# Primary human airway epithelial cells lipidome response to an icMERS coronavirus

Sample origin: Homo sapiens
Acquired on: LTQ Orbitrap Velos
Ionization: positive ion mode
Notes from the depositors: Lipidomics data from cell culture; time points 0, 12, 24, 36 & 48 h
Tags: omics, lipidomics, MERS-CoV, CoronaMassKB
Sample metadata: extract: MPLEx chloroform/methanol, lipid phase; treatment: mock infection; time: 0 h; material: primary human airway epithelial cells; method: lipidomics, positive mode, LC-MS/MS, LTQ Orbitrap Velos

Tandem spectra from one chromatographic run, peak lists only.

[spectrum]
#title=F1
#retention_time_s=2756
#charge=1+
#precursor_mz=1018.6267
Ion m/z	relative abundance
856.699	100
857.725	51

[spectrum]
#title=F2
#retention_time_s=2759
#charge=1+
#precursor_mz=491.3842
Ion m/z	relative abundance
209.171	5
307.207	5
361.407	6
365.410	6
397.336	5
402.681	5
415.410	7
417.237	7
431.375	20
432.344	6
433.373	13
445.463	8
447.546	5
448.385	7
455.848	8
473.430	100
474.454	15
483.394	7

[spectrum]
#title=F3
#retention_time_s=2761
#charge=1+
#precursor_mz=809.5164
Ion m/z	relative abundance
445.304	37
447.388	7
452.287	6
453.223	16
455.297	10
471.321	19
473.287	24
475.358	13
481.262	10
483.380	18
499.344	9
501.333	35
626.597	17
735.635	7
749.598	10
750.646	100
751.721	7
791.623	44

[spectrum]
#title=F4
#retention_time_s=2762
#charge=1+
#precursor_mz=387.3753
Ion m/z	relative abundance
201.134	30
217.196	45
267.325	52
331.102	21
369.337	100
370.367	22

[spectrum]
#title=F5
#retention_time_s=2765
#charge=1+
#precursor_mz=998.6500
Ion m/z	relative abundance
644.416	18
647.552	6
685.568	16
720.606	9
788.467	9
819.270	9
832.503	7
836.640	22
869.989	7
878.642	8
880.741	9
911.546	6
935.676	12
938.651	8
940.822	40
962.838	20
980.794	100
981.705	11

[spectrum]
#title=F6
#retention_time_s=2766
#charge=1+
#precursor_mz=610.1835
Ion m/z	relative abundance
149.045	19
167.056	7
221.085	25
225.043	3
239.095	20
266.999	3
281.051	11
285.010	35
299.062	26
326.965	1
344.977	6
355.070	100
359.029	2
373.081	2
400.985	10
415.037	9
418.996	10
489.056	2

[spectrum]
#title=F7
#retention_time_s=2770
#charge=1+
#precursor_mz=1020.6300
Ion m/z	relative abundance
856.662	6
857.650	31
858.657	100
859.662	20

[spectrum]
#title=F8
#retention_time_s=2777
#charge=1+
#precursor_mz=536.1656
Ion m/z	relative abundance
147.066	2
149.045	49
167.056	19
221.084	9
223.064	9
225.043	4
239.095	7
281.052	49
297.082	1
299.062	100
326.965	4
341.018	6
344.977	23
355.071	2
359.029	15
415.037	39
417.858	1
503.107	2

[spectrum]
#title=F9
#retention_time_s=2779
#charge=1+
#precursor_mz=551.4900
Ion m/z	relative abundance
123.155	19
136.093	17
222.238	18
237.211	88
238.266	100
239.224	83
240.268	72
265.311	23
266.309	27
294.313	17
295.306	31
477.545	45
491.528	32
493.445	28
495.441	39
515.509	17
533.488	83
534.423	83

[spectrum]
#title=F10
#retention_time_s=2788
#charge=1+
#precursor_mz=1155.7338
Ion m/z	relative abundance
536.353	31
543.062	31
651.657	48
783.738	34
806.804	28
807.586	41
914.725	35
994.152	55
1019.807	33
1059.824	53
1068.997	58
1079.816	30
1084.591	43
1096.503	33
1098.610	41
1110.179	64
1110.879	37
1137.752	100

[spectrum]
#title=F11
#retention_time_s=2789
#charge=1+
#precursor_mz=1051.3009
Ion m/z	relative abundance
509.116	8
726.718	5
752.828	6
830.818	5
845.713	5
888.683	100
889.793	65
935.093	5
975.559	7
993.056	8
997.904	5
1015.690	9
1019.526	7
1032.864	6
1033.826	17

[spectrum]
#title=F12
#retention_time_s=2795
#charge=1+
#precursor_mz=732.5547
Ion m/z	relative abundance
184.035	100
184.951	3
397.275	2
454.378	3
494.371	3
510.396	1
528.469	1
547.464	14
569.471	3
570.425	12
571.382	3
591.619	6
672.540	2
673.557	2
674.612	3
688.501	1
714.478	10
715.717	11

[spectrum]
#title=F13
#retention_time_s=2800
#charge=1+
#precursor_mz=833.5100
Ion m/z	relative abundance
283.035	100
284.017	39
285.063	27
355.163	11
356.087	7
471.389	4
503.384	5
549.664	11
550.653	12
551.682	43
571.606	12
572.654	15
573.546	44
591.693	6
648.746	6
746.609	8
774.708	4
815.710	13

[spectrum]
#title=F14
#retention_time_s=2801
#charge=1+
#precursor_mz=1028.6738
Ion m/z	relative abundance
486.966	8
506.449	8
524.641	22
542.569	100
588.381	7
635.807	9
704.646	37
747.510	7
831.612	6
853.628	9
866.811	27
867.785	6
943.564	15
970.681	7
1000.974	9
1010.646	29
1011.804	19
1020.159	7

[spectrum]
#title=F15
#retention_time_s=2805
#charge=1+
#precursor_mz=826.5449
Ion m/z	relative abundance
183.995	85
307.148	22
433.240	25
449.339	17
498.409	23
566.726	39
591.380	17
619.985	18
656.823	22
666.879	21
694.651	54
739.611	63
741.759	27
750.884	20
764.592	18
767.709	44
785.812	26
808.605	100

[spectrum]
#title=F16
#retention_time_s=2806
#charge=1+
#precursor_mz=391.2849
Ion m/z	relative abundance
71.095	12
113.072	32
148.958	80
166.952	17
251.109	3
261.094	22
277.737	1
279.107	100
279.891	1
335.311	1
373.393	8
374.080	2

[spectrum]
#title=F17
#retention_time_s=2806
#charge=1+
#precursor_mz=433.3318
Ion m/z	relative abundance
85.086	30
99.088	15
127.103	53
141.060	61
149.007	16
195.045	6
275.110	98
289.087	100
293.190	21
307.186	24
311.251	3
320.923	13
322.966	12
373.354	4
375.340	3
377.366	4
415.485	16
416.274	6

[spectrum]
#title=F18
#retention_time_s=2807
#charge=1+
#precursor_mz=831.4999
Ion m/z	relative abundance
264.997	3
282.975	100
283.736	3
549.529	39
571.518	39
575.338	3
577.372	1
589.569	6
595.348	1
813.530	2

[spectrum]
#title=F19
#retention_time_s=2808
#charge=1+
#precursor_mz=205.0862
Ion m/z	relative abundance
81.010	4
87.077	8
105.021	7
107.034	3
134.125	28
138.856	3
143.080	4
145.134	9
146.064	4
149.066	100
159.170	8
163.168	26
170.178	12
187.182	52
188.197	26
194.956	15
203.210	6
205.089	3

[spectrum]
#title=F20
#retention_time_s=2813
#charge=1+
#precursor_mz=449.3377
Ion m/z	relative abundance
123.153	10
165.146	5
290.192	5
309.264	6
347.412	4
365.327	4
389.429	12
391.414	21
393.218	20
403.427	10
405.412	7
407.457	5
408.251	6
413.422	12
417.373	4
431.372	100
432.486	15
433.288	6

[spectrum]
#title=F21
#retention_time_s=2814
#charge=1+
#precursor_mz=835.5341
Ion m/z	relative abundance
355.157	8
356.102	10
357.099	9
473.238	51
479.302	9
481.253	31
497.300	24
499.222	56
500.026	8
575.612	19
652.812	9
747.644	13
748.536	100
775.604	12
776.708	87
777.729	11
817.551	60
818.648	9

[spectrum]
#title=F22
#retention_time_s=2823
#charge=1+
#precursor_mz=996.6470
Ion m/z	relative abundance
437.348	27
510.583	27
723.768	32
748.816	28
751.706	30
813.740	31
818.860	37
906.933	49
911.588	100
938.620	60
950.236	31
952.801	53
954.341	45
959.378	52
978.051	42
979.031	52
979.804	71
980.552	27

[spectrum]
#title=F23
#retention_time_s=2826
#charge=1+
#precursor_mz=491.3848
Ion m/z	relative abundance
123.070	6
165.178	6
271.251	6
309.362	5
341.385	5
386.324	5
403.291	13
409.411	6
417.415	8
431.464	18
433.462	13
435.356	7
445.478	5
455.449	17
461.470	5
473.452	100
474.212	21
483.068	8

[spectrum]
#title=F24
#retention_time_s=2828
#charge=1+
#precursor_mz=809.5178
Ion m/z	relative abundance
184.202	10
447.291	9
449.346	15
471.344	7
475.311	10
479.392	17
483.356	11
484.396	12
485.371	8
497.348	41
626.612	21
637.614	12
749.870	12
750.627	100
751.708	7
791.589	33
792.260	16
800.950	11

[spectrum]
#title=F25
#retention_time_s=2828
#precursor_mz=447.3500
Ion m/z	relative abundance
83.103	4
99.090	12
132.112	8
133.170	5
141.061	67
149.055	8
167.013	6
288.260	6
289.167	65
293.241	4
307.179	100
388.373	8
389.440	36
401.469	3
411.499	4
429.420	31
430.301	5
431.138	34

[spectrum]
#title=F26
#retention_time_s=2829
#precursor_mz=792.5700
Ion m/z	relative abundance
184.074	100
187.140	7
196.785	8
204.979	7
224.824	8
269.313	8
300.240	8
351.940	8
424.374	9
435.189	10
526.410	9

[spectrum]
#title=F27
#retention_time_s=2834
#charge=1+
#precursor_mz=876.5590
Ion m/z	relative abundance
299.029	27
301.011	66
337.312	73
339.321	65
520.320	23
538.293	25
594.583	20
612.383	18
615.651	32
691.734	56
736.497	23
789.609	48
791.531	51
818.618	65
832.452	22
840.994	31
858.805	90
859.722	100

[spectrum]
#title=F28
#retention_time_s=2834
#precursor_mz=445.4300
Ion m/z	relative abundance
132.138	41
314.342	14
387.376	100

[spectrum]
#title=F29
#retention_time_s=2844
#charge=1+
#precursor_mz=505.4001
Ion m/z	relative abundance
118.072	100
119.138	14
281.052	5
283.142	9
299.292	4
319.277	3
387.360	11
393.311	7
417.079	5
445.461	4
447.469	7
449.324	5
459.389	6
469.503	8
487.424	85
488.334	10
490.226	4
497.080	21

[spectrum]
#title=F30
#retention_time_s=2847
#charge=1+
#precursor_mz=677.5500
Ion m/z	relative abundance
104.107	1
125.000	2
184.074	100
185.077	28
186.078	12

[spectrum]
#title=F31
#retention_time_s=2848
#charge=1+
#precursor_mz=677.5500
Ion m/z	relative abundance
184.080	100
185.062	33
186.056	12
617.607	1
658.796	1
659.656	17
660.655	1

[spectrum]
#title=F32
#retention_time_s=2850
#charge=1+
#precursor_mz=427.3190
Ion m/z	relative abundance
129.083	11
185.222	13
217.190	7
259.167	6
269.171	100
287.184	28
297.307	9
315.300	30
335.340	22
339.350	6
353.271	9
367.388	13
368.425	31
369.416	40
371.239	10
391.318	8
409.299	67
410.347	12

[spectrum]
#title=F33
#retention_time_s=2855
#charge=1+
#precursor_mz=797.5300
Ion m/z	relative abundance
305.950	7
339.297	11
340.327	4
360.318	7
361.297	10
409.405	4
410.429	9
411.444	6
457.264	47
458.255	88
459.246	100
460.283	66
461.275	46
486.346	3
625.673	11
699.704	4
761.591	3
779.589	42

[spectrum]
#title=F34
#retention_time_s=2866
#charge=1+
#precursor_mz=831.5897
Ion m/z	relative abundance
106.906	2
122.045	2
184.073	44
265.005	5
283.019	100
292.224	2
354.135	2
465.192	2
475.991	2
549.487	18
565.130	2
643.984	2
744.039	2

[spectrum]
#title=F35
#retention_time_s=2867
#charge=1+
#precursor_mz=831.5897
Ion m/z	relative abundance
184.008	12
283.069	100
337.310	4
475.335	6
493.375	41
494.866	9
495.478	34
549.572	30
557.502	4
571.521	62
589.644	4
593.376	5
632.726	7
646.692	8
647.519	4
771.703	6
813.611	35
814.781	5

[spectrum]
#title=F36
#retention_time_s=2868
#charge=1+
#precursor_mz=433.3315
Ion m/z	relative abundance
85.108	26
127.051	42
141.047	47
148.983	32
154.903	3
210.922	8
275.148	85
289.058	100
293.163	24
307.195	16
316.351	6
319.024	5
320.886	31
322.927	19
375.343	6
397.725	5
415.342	32
416.296	5

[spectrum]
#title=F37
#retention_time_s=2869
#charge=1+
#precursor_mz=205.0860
Ion m/z	relative abundance
63.942	5
85.917	4
95.113	13
105.130	7
118.161	3
126.071	7
149.052	100
161.145	19
163.142	28
166.209	22
177.039	23
187.187	65
188.218	99
192.831	4

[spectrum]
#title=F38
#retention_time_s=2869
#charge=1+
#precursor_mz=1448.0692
Ion m/z	relative abundance
779.369	68
831.281	56
873.565	47
910.076	100
964.954	32
973.886	32
1045.665	47
1049.541	33
1055.802	47
1166.993	35
1168.453	33
1185.618	61
1199.137	39
1215.647	34
1224.010	41
1281.589	43
1388.352	54
1389.017	82

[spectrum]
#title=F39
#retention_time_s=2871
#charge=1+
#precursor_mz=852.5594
Ion m/z	relative abundance
190.866	37
239.189	27
387.320	24
490.047	26
555.766	20
580.455	25
583.607	20
667.687	27
738.012	20
759.548	35
781.617	24
792.700	45
793.744	65
794.784	96
796.198	24
817.805	56
834.955	100
835.868	23

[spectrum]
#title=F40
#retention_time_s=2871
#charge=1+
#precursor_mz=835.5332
Ion m/z	relative abundance
355.085	5
356.112	3
358.179	2
399.245	3
457.356	3
475.268	43
479.159	56
497.225	100
503.372	3
575.602	7
581.308	3
747.721	3
748.689	2
761.538	4
776.775	4
777.669	3
817.626	35
818.667	4

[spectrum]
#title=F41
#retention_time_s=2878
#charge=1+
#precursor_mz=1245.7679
Ion m/z	relative abundance
251.142	15
692.449	27
701.456	19
786.723	27
896.565	17
1015.987	20
1042.800	96
1044.078	12
1076.805	14
1106.601	19
1158.029	33
1174.039	21
1181.404	13
1186.142	15
1191.041	28
1215.495	14
1228.031	100
1228.824	16

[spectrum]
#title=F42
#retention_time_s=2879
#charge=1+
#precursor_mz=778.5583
Ion m/z	relative abundance
184.051	40
440.300	16
593.755	23
595.496	16
655.555	16
690.883	24
691.632	48
692.683	21
705.671	25
718.672	21
719.638	32
720.774	41
734.742	18
735.768	18
744.870	13
760.581	100
761.675	76
762.395	13

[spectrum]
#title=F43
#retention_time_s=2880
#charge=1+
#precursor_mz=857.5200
Ion m/z	relative abundance
203.010	1
265.069	3
283.001	100
283.994	1
501.239	2
575.562	42
593.358	1
597.560	69
598.385	2
603.375	1
615.587	9
621.400	1
783.459	2
839.606	3

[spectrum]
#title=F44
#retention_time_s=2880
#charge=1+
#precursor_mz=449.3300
Ion m/z	relative abundance
100.134	14
123.077	18
149.110	12
183.082	11
207.131	8
281.347	8
289.157	25
290.179	61
291.224	49
305.165	13
307.307	19
308.241	81
309.318	100
389.432	22
413.487	14
430.939	31
432.317	17
433.253	8

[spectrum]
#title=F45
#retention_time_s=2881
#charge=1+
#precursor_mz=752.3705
Ion m/z	relative abundance
184.059	96
227.264	35
363.434	15
390.332	50
538.890	23
580.469	18
640.638	15
654.695	16
664.615	16
665.690	16
676.448	19
691.006	21
692.347	32
693.610	53
694.661	40
709.583	19
734.551	100
735.791	44

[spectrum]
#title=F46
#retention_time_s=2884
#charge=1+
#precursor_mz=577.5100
Ion m/z	relative abundance
135.111	16
237.196	38
238.179	27
239.256	13
247.188	16
265.243	42
266.200	32
314.276	10
319.383	10
320.279	14
321.358	13
322.263	15
339.327	58
340.310	100
341.297	49
502.540	12
559.042	11
559.710	35

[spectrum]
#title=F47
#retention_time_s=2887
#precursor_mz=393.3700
Ion m/z	relative abundance
137.087	6
151.042	5
165.089	7
197.111	6
225.239	7
239.173	10
249.285	8
253.252	10
263.277	6
267.248	12
281.260	15
291.282	6
295.285	14
309.310	19
323.327	10
347.343	7
357.388	12
375.401	100

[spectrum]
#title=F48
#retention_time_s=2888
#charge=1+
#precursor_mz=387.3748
Ion m/z	relative abundance
105.048	13
111.150	7
123.107	7
267.289	100

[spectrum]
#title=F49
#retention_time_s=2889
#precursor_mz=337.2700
Ion m/z	relative abundance
95.052	10
109.102	10
121.070	6
123.073	8
135.039	10
137.052	6
149.142	7
151.133	5
161.171	9
163.115	8
165.153	14
175.097	9
179.142	6
245.225	100
247.203	6
263.219	36
307.360	5
319.362	25

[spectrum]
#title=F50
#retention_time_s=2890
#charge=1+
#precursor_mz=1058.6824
Ion m/z	relative abundance
337.314	3
420.344	3
493.863	3
554.489	17
572.613	100
573.442	3
641.575	3
696.040	5
734.643	39
801.629	3
879.492	3
896.854	31
909.712	3
972.646	3
987.885	3
1040.740	25
1041.836	3
1045.456	3

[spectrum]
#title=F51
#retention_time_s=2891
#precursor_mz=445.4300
Ion m/z	relative abundance
132.138	55
314.342	17
359.028	2
387.376	100
427.357	6

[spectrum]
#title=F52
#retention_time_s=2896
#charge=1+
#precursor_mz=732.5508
Ion m/z	relative abundance
184.057	100
185.031	11
455.395	2
495.344	2
548.525	5
549.601	3
592.556	5
655.637	2
657.539	4
659.581	3
673.555	5
674.524	4
675.619	7
687.589	3
689.626	3
715.661	19
716.625	17
717.393	4

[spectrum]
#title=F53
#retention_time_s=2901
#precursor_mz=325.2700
Ion m/z	relative abundance
81.091	16
95.112	13
97.015	12
111.091	10
121.085	17
123.102	12
135.055	20
137.103	10
149.101	12
151.146	7
163.123	13
181.188	8
191.192	8
233.249	43
251.220	84
265.191	8
289.303	9
307.338	100

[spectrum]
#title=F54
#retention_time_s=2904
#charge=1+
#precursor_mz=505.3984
Ion m/z	relative abundance
169.042	9
203.197	4
206.242	14
209.877	5
229.119	6
266.289	7
284.281	3
362.328	8
373.423	8
389.681	4
401.961	22
446.849	35
447.544	47
460.488	11
469.385	6
474.401	6
488.512	100
489.423	33

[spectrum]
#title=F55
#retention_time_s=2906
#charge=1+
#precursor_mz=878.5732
Ion m/z	relative abundance
268.759	4
286.908	100
287.739	3
305.050	2
554.524	3
597.414	3
623.196	6
679.532	3
717.810	3
748.373	3
815.747	3
816.944	3
818.814	3
819.742	5
820.762	9
860.718	21
861.748	11
862.605	3

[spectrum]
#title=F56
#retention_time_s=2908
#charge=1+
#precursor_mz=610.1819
Ion m/z	relative abundance
149.045	14
167.056	6
221.085	23
225.044	3
239.095	17
266.999	2
281.052	11
285.010	29
299.062	22
344.977	5
355.071	100
359.030	1
373.081	2
400.985	10
415.037	10
418.996	9
489.055	1

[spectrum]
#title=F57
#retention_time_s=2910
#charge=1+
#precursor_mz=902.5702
Ion m/z	relative abundance
286.934	7
455.356	7
469.415	7
642.631	6
696.425	5
717.803	6
761.751	6
782.589	7
815.695	8
817.523	100
818.295	9
839.784	6
842.615	8
843.691	5
844.586	5
884.533	23
885.419	15
886.225	7

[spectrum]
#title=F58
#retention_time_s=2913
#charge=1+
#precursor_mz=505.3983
Ion m/z	relative abundance
181.228	16
189.137	20
277.217	33
324.730	23
333.224	34
347.349	38
373.321	35
386.795	42
391.373	32
400.448	46
445.230	59
446.359	16
447.324	43
460.064	32
469.865	59
487.522	88
488.553	79
497.055	100

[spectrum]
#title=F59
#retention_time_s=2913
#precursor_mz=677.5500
Ion m/z	relative abundance
125.000	1
184.074	100
185.077	27
186.078	12

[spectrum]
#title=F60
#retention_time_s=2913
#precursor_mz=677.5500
Ion m/z	relative abundance
184.006	100
184.991	34
186.021	13
555.495	3
621.578	2
659.675	14
660.476	1

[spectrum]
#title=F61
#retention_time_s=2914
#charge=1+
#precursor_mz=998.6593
Ion m/z	relative abundance
389.393	4
494.605	20
512.655	100
513.716	4
637.522	4
644.823	4
674.479	29
675.542	6
743.823	5
817.571	5
818.682	3
820.053	3
836.778	34
879.687	5
922.618	4
923.269	5
980.606	20
981.864	14

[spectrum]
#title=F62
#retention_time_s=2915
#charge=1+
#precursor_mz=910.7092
Ion m/z	relative abundance
340.880	3
575.551	100
576.478	8
648.648	3
649.926	4
650.639	9
651.667	4
781.824	3
805.646	3
823.708	4
832.937	4
850.763	3
852.837	6
867.834	3
875.447	5
892.828	12
893.725	10
896.155	4

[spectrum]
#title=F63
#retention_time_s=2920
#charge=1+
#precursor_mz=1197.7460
Ion m/z	relative abundance
382.247	48
621.539	37
709.561	65
747.541	42
754.570	43
761.617	77
787.699	35
824.459	37
898.319	62
954.682	34
972.541	34
1025.931	45
1094.411	83
1125.901	58
1139.632	58
1151.796	42
1153.903	51
1179.940	100

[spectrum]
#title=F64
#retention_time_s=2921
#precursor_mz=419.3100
Ion m/z	relative abundance
71.067	7
85.072	15
117.140	3
127.074	50
148.977	19
221.184	7
261.107	3
275.131	100
289.197	4
293.149	38
297.143	16
307.216	4
345.239	4
361.409	5
363.280	8
383.386	7
401.345	39
402.289	4

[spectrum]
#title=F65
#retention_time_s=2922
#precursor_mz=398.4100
Ion m/z	relative abundance
97.963	2
102.092	6
120.931	3
121.102	2
243.051	3
282.317	6
338.378	30
342.374	12
356.389	25
368.388	7
370.419	2
380.392	100

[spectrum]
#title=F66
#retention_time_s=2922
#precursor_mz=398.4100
Ion m/z	relative abundance
199.130	4
299.157	30
323.403	1
328.325	1
339.215	1
356.440	8
357.372	1
366.376	1
380.460	100
381.434	11

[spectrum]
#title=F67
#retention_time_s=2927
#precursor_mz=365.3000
Ion m/z	relative abundance
95.068	34
97.099	11
108.997	21
119.105	9
121.133	20
123.036	22
133.167	8
135.112	22
137.091	13
151.178	11
161.148	10
175.142	12
207.210	14
235.244	13
291.354	80
305.344	10
347.340	100
348.182	9

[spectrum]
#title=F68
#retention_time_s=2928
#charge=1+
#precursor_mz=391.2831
Ion m/z	relative abundance
113.139	37
148.986	83
166.981	17
251.136	3
261.059	23
278.191	4
279.125	100
373.320	9
391.278	5

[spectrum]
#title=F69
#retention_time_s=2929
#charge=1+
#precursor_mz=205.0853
Ion m/z	relative abundance
93.947	44
121.101	56
135.117	60
148.917	43
149.131	54
187.112	57
188.164	100

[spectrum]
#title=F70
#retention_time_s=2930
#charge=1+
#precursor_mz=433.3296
Ion m/z	relative abundance
99.109	15
127.098	38
141.095	51
149.065	24
211.010	7
275.102	88
289.108	100
291.256	6
293.198	25
307.160	22
316.391	10
319.045	11
320.933	51
321.928	5
322.913	36
375.379	10
415.419	57
416.328	16

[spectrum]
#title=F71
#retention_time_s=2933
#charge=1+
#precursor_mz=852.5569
Ion m/z	relative abundance
357.353	16
470.294	22
490.251	17
496.368	39
498.356	50
680.677	15
737.605	26
764.473	16
765.578	22
767.279	26
777.281	31
778.805	18
793.676	26
794.630	22
816.755	18
817.810	21
834.676	100
835.662	50

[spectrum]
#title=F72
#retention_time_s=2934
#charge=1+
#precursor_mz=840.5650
Ion m/z	relative abundance
120.966	6
184.074	100
208.000	12
227.202	13
292.779	5
464.285	5
506.454	5
571.711	4
612.806	5
754.867	5
776.694	5
834.786	4

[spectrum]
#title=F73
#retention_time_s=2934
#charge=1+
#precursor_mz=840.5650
Ion m/z	relative abundance
184.136	15
463.326	42
475.307	10
476.341	12
482.384	10
485.272	56
501.517	16
502.375	14
655.590	100
728.546	14
742.847	15
755.589	17
766.741	9
779.735	15
781.799	17
782.641	14
805.584	12
822.624	47

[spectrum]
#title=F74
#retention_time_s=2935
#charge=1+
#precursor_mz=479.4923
Ion m/z	relative abundance
140.128	100
141.145	2
363.384	2
391.323	3
405.495	17
408.030	2
419.313	6
420.362	2
421.399	8
423.290	4
433.456	5
434.464	5
438.319	2
443.493	4
448.418	2
461.471	53
462.370	19
463.665	3
